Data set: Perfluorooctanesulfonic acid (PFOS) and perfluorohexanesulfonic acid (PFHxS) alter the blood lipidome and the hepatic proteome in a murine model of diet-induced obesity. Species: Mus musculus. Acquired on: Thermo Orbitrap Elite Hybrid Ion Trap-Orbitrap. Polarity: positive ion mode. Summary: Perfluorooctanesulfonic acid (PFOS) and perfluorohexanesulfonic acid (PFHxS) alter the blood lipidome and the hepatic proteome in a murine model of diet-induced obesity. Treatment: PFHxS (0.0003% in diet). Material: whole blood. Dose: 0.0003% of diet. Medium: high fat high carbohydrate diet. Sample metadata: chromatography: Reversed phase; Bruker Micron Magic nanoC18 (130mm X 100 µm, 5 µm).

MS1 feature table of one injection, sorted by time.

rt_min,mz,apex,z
40.62,375.250,7.0e3,1
40.62,441.321,3.1e3,-
40.62,397.295,2.3e3,-
40.62,395.099,1.9e3,-
40.62,473.057,1.1e3,-
40.64,425.215,8.1e3,-
40.69,355.338,1.3e3,-
40.69,760.480,1.1e3,-
40.73,354.703,1.1e3,-
40.77,710.147,3.1e3,1
40.86,441.282,1.8e3,-
40.89,433.089,5.0e3,-
40.89,559.380,1.3e3,-
40.89,471.329,1.1e3,-
40.94,383.141,1.3e4,1
40.94,709.147,5.7e3,-
40.98,496.200,1.4e4,1
40.98,419.201,1.7e3,-
40.98,354.592,1.6e3,-
40.98,354.617,1.3e3,-
40.98,355.561,1.2e3,-
41.02,405.222,2.4e4,1
41.02,355.512,1.7e3,-
41.02,421.217,1.5e3,-
41.02,354.671,1.4e3,-
41.02,354.679,1.3e3,-
41.09,355.506,1.9e3,-
41.09,354.597,1.7e3,-
41.09,470.087,1.4e3,-
41.09,355.418,1.2e3,-
41.13,355.397,1.2e3,-
41.15,449.113,9.1e3,-
41.15,480.157,3.3e3,-
41.15,404.316,2.4e3,-
41.15,354.622,2.0e3,-
41.15,355.523,2.0e3,-
41.15,386.305,1.9e3,-
41.15,355.426,1.1e3,-
41.30,505.087,2.9e4,1
41.30,360.062,2.6e4,-
41.30,443.334,1.8e4,1
41.30,487.360,1.4e4,1
41.30,628.193,1.4e4,-
41.30,531.385,1.3e4,1
41.30,766.536,9.0e3,1
41.30,399.238,8.3e3,-
41.30,575.411,8.2e3,1
41.30,399.309,7.3e3,-
41.30,619.437,6.7e3,-
41.30,702.212,6.6e3,-
41.30,475.039,5.8e3,1
41.30,467.101,5.2e3,-
41.30,595.154,4.7e3,-
41.30,708.167,4.6e3,1
41.30,415.321,4.5e3,-
41.30,415.357,4.4e3,-
41.30,421.353,4.2e3,-
41.30,663.464,3.8e3,-
41.30,740.520,3.5e3,-
41.30,570.456,3.4e3,-
41.30,906.258,3.3e3,-
41.30,354.543,3.2e3,-
41.30,609.988,3.1e3,1
41.30,614.482,3.0e3,-
41.30,707.490,3.0e3,-
41.30,570.545,2.8e3,-
41.30,399.359,2.5e3,-
41.30,397.310,2.4e3,-
41.30,465.377,2.3e3,-
41.30,553.430,2.2e3,-
41.30,355.401,2.1e3,-
41.30,363.022,1.8e3,-
41.30,1003.284,1.8e3,-
41.30,774.598,1.8e3,-
41.30,354.609,1.7e3,-
41.30,413.290,1.7e3,-
41.30,354.571,1.7e3,-
41.30,513.241,1.6e3,-
41.30,1226.300,1.5e3,1
41.30,354.718,1.4e3,-
41.30,354.653,1.4e3,-
41.30,691.458,1.4e3,-
41.30,428.739,1.3e3,-
41.37,418.996,3.4e4,1
41.37,760.584,3.1e4,1
41.37,635.128,2.8e4,1
41.37,758.568,2.4e4,1
41.37,734.568,2.0e4,1
41.37,447.100,1.9e4,1
41.37,782.568,1.9e4,1
41.37,595.135,1.7e4,1
41.37,550.021,1.6e4,-
41.37,810.599,1.6e4,1
41.37,998.287,1.5e4,1
41.37,760.199,1.4e4,1
41.37,832.238,1.4e4,1
41.37,623.039,1.3e4,-
41.37,637.091,1.3e4,-
41.37,639.627,1.1e4,1
41.37,850.249,1.0e4,1
41.37,667.175,8.9e3,1
41.37,746.604,8.9e3,1
41.37,1072.305,7.6e3,1
41.37,369.086,7.6e3,-
41.37,1146.324,7.5e3,1
41.37,653.123,7.1e3,1
41.37,776.230,7.1e3,1
41.37,786.599,6.9e3,1
41.37,725.161,6.4e3,1
41.37,924.268,6.2e3,1
41.37,610.182,6.1e3,1
41.37,781.186,6.0e3,1
41.37,521.117,5.9e3,-
41.37,652.144,5.8e3,1
41.37,566.071,5.8e3,-
41.37,545.078,5.7e3,1
41.37,639.089,5.3e3,-
41.37,765.154,5.2e3,-
41.37,639.070,5.1e3,1
41.37,625.517,5.0e3,1
41.37,697.058,4.0e3,-
41.37,424.264,3.9e3,-
41.37,493.049,3.8e3,-
41.37,433.065,3.8e3,-
41.37,403.188,3.7e3,-
41.37,605.136,3.7e3,-
41.37,808.583,3.7e3,-
41.37,433.046,3.6e3,-
41.37,1220.344,3.6e3,-
41.37,1222.342,3.5e3,-
41.37,471.097,3.4e3,-
41.37,563.106,3.4e3,-
41.37,1077.260,3.4e3,1
41.37,711.110,3.4e3,-
41.37,592.539,3.2e3,-
41.37,703.573,3.1e3,-
41.37,577.517,3.1e3,-
41.37,416.374,3.1e3,-
41.37,605.548,3.0e3,1
41.37,599.502,2.9e3,-
41.37,1151.279,2.8e3,1
41.37,377.326,2.8e3,-
41.37,767.152,2.8e3,-
41.37,711.126,2.7e3,-
41.37,720.588,2.5e3,-
41.37,982.254,2.4e3,1
41.37,712.127,2.3e3,-
41.37,1076.305,2.3e3,-
41.37,549.057,2.2e3,-
41.37,927.267,2.2e3,-
41.37,497.246,2.1e3,-
41.37,684.201,2.1e3,-
41.37,834.599,2.0e3,-
41.37,523.114,1.9e3,-
41.37,1007.239,1.8e3,-
41.37,909.237,1.8e3,-
41.37,365.114,1.8e3,-
41.37,908.236,1.8e3,-
41.37,368.389,1.7e3,-
41.37,355.392,1.7e3,-
41.37,1224.341,1.7e3,-
41.37,603.156,1.5e3,-
41.37,1080.260,1.3e3,-
41.37,802.160,1.3e3,-
41.37,354.691,1.3e3,-
41.37,495.265,1.3e3,-
41.37,775.479,1.1e3,-
41.44,395.063,4.7e3,-
41.44,478.997,2.4e3,-
41.44,772.620,2.1e3,-
41.44,355.336,2.0e3,-
41.44,626.037,1.9e3,-
41.44,402.988,1.9e3,-
41.44,354.674,1.8e3,-
41.44,1192.302,1.7e3,-
41.44,369.336,1.6e3,-
41.44,596.586,1.6e3,-
41.44,1024.236,1.4e3,-
41.44,528.172,1.4e3,-
41.44,980.276,1.4e3,-
41.44,378.222,1.3e3,-
41.44,535.006,1.3e3,-
41.51,409.115,7.7e3,-
41.51,354.734,1.4e3,-
41.51,411.096,1.4e3,-
41.56,354.806,2.4e3,-
41.59,561.396,3.3e3,-
41.59,605.422,2.4e3,-
41.59,355.377,2.1e3,-
41.59,649.448,2.0e3,-
41.59,354.584,1.6e3,-
41.59,410.382,1.3e3,-
41.63,473.344,5.1e3,-
41.63,436.173,3.9e3,1
41.63,517.370,3.9e3,-
41.63,354.682,2.0e3,-
41.66,355.561,2.0e3,-
41.66,355.493,1.9e3,-
41.66,354.686,1.7e3,-
41.72,581.242,2.0e4,1
41.72,525.179,6.8e3,-
41.72,385.293,3.7e3,-
41.72,354.727,2.6e3,-
41.72,355.447,2.0e3,-
41.72,355.460,1.7e3,-
41.72,354.622,1.5e3,-
41.72,355.582,1.2e3,-
41.72,355.591,1.1e3,-
41.75,354.719,2.1e3,-
41.75,355.521,1.9e3,-
41.75,355.354,1.5e3,-
41.80,511.348,1.1e3,-
41.87,468.144,1.1e4,1
41.93,411.173,2.6e3,-
41.93,355.434,1.3e3,-
41.97,436.197,5.1e3,-
41.97,354.702,1.1e3,-
42.00,453.141,3.2e3,-
42.00,355.531,2.8e3,-
42.00,354.741,2.4e3,-
42.00,354.613,2.1e3,-
42.00,355.517,2.1e3,-
42.00,856.472,1.3e3,-
42.06,570.191,4.5e3,-
42.06,355.332,3.5e3,1
42.06,353.267,3.4e3,-
42.06,354.772,1.9e3,-
42.13,1259.325,3.3e4,1
42.13,430.389,3.2e4,1
42.13,579.104,3.2e4,1
42.13,760.584,3.2e4,1
42.13,375.095,3.1e4,1
42.13,651.143,3.1e4,1
42.13,637.091,3.1e4,1
42.13,799.181,3.0e4,1
42.13,447.099,2.9e4,1
42.13,628.193,2.6e4,-
42.13,667.174,2.5e4,1
42.13,734.568,2.5e4,1
42.13,623.039,2.3e4,1
42.13,758.567,2.2e4,1
42.13,947.218,2.1e4,-
42.13,948.219,2.1e4,1
42.13,554.175,2.0e4,1
42.13,460.951,2.0e4,1
42.13,725.162,2.0e4,1
42.13,782.567,2.0e4,1
42.13,760.199,1.9e4,1
42.13,369.122,1.9e4,1
42.13,639.627,1.8e4,1
42.13,521.117,1.8e4,1
42.13,369.352,1.8e4,1
42.13,707.167,1.8e4,1
42.13,469.081,1.7e4,1
42.13,810.599,1.7e4,1
42.13,433.089,1.7e4,-
42.13,507.101,1.7e4,1
42.13,999.287,1.7e4,1
42.13,998.287,1.7e4,-
42.13,653.123,1.6e4,1
42.13,1003.242,1.6e4,1
42.13,399.006,1.6e4,-
42.13,832.239,1.5e4,1
42.13,873.200,1.5e4,1
42.13,850.249,1.4e4,1
42.13,382.045,1.4e4,1
42.13,1147.325,1.4e4,1
42.13,534.969,1.4e4,1
42.13,855.205,1.4e4,1
42.13,565.052,1.3e4,1
42.13,466.243,1.2e4,-
42.13,595.135,1.1e4,1
42.13,485.112,1.1e4,-
42.13,639.070,1.1e4,1
42.13,1072.306,1.1e4,1
42.13,443.334,1.1e4,1
42.13,781.186,1.1e4,1
42.13,537.148,1.0e4,-
42.13,1146.324,1.0e4,-
42.13,710.148,1.0e4,1
42.13,589.959,9.7e3,1
42.13,375.077,9.7e3,-
42.13,702.212,9.5e3,-
42.13,1022.238,9.4e3,1
42.13,765.154,9.3e3,1
42.13,1095.257,9.1e3,1
42.13,766.537,9.0e3,-
42.13,404.961,8.9e3,-
42.13,1151.279,8.8e3,1
42.13,711.110,8.8e3,-
42.13,491.035,8.4e3,1
42.13,1021.237,8.4e3,-
42.13,697.058,8.3e3,1
42.13,776.230,8.3e3,1
42.13,1221.345,8.0e3,1
42.13,433.047,7.9e3,-
42.13,630.190,7.9e3,1
42.13,786.600,7.7e3,2
42.13,727.142,7.6e3,1
42.13,487.360,7.5e3,-
42.13,924.268,7.5e3,1
42.13,608.987,7.3e3,1
42.13,775.479,7.2e3,-
42.13,1333.343,7.2e3,1
42.13,712.110,7.1e3,1
42.13,399.326,7.0e3,-
42.13,510.344,6.6e3,-
42.13,1079.261,6.5e3,-
42.13,417.336,6.5e3,-
42.13,493.048,6.3e3,-
42.13,929.223,6.2e3,-
42.13,930.225,6.2e3,1
42.13,753.499,6.0e3,-
42.13,731.454,5.9e3,1
42.13,1220.344,5.8e3,-
42.13,1077.261,5.8e3,1
42.13,575.411,5.8e3,-
42.13,631.352,5.6e3,-
42.13,819.506,5.6e3,-
42.13,355.363,5.5e3,-
42.13,529.138,5.4e3,-
42.13,619.437,5.4e3,-
42.13,1225.297,5.3e3,1
42.13,784.584,5.1e3,-
42.13,797.524,5.0e3,-
42.13,433.065,4.9e3,-
42.13,625.517,4.9e3,-
42.13,383.331,4.9e3,-
42.13,595.582,4.9e3,1
42.13,443.105,4.9e3,-
42.13,397.117,4.7e3,-
42.13,441.321,4.7e3,-
42.13,537.535,4.7e3,-
42.13,713.090,4.5e3,-
42.13,675.378,4.5e3,-
42.13,593.596,4.5e3,-
42.13,545.078,4.4e3,-
42.13,714.090,4.3e3,-
42.13,354.776,4.3e3,-
42.13,740.520,4.3e3,-
42.13,507.065,4.3e3,-
42.13,457.349,4.2e3,-
42.13,719.405,4.2e3,-
42.13,610.183,4.2e3,-
42.13,687.427,4.1e3,-
42.13,497.246,4.1e3,-
42.13,747.608,4.1e3,-
42.13,863.531,4.0e3,-
42.13,354.806,4.0e3,-
42.13,442.011,4.0e3,-
42.13,587.325,3.9e3,-
42.13,709.472,3.9e3,-
42.13,355.599,3.9e3,-
42.13,355.368,3.9e3,-
42.13,355.464,3.8e3,-
42.13,408.233,3.7e3,-
42.13,603.156,3.6e3,-
42.13,354.708,3.6e3,-
42.13,355.542,3.6e3,-
42.13,467.101,3.6e3,-
42.13,355.405,3.5e3,-
42.13,416.374,3.5e3,-
42.13,808.583,3.5e3,-
42.13,907.559,3.5e3,-
42.13,372.347,3.5e3,-
42.13,567.068,3.5e3,2
42.13,355.441,3.4e3,-
42.13,354.676,3.4e3,-
42.13,493.014,3.4e3,-
42.13,355.429,3.4e3,-
42.13,704.211,3.4e3,-
42.13,679.154,3.2e3,-
42.13,354.658,3.2e3,-
42.13,355.565,3.1e3,-
42.13,1170.275,3.1e3,1
42.13,579.534,3.0e3,-
42.13,383.101,3.0e3,-
42.13,460.987,3.0e3,-
42.13,354.598,3.0e3,-
42.13,683.007,3.0e3,-
42.13,457.083,2.9e3,-
42.13,435.079,2.9e3,-
42.13,354.563,2.9e3,-
42.13,735.485,2.8e3,-
42.13,771.077,2.8e3,-
42.13,801.160,2.8e3,-
42.13,707.490,2.8e3,-
42.13,411.097,2.8e3,-
42.13,411.133,2.8e3,-
42.13,982.256,2.8e3,-
42.13,381.316,2.7e3,-
42.13,907.259,2.7e3,-
42.13,354.630,2.7e3,-
42.13,603.407,2.7e3,-
42.13,501.375,2.6e3,-
42.13,684.202,2.6e3,-
42.13,421.217,2.6e3,-
42.13,691.459,2.6e3,-
42.13,355.525,2.6e3,-
42.13,906.257,2.5e3,-
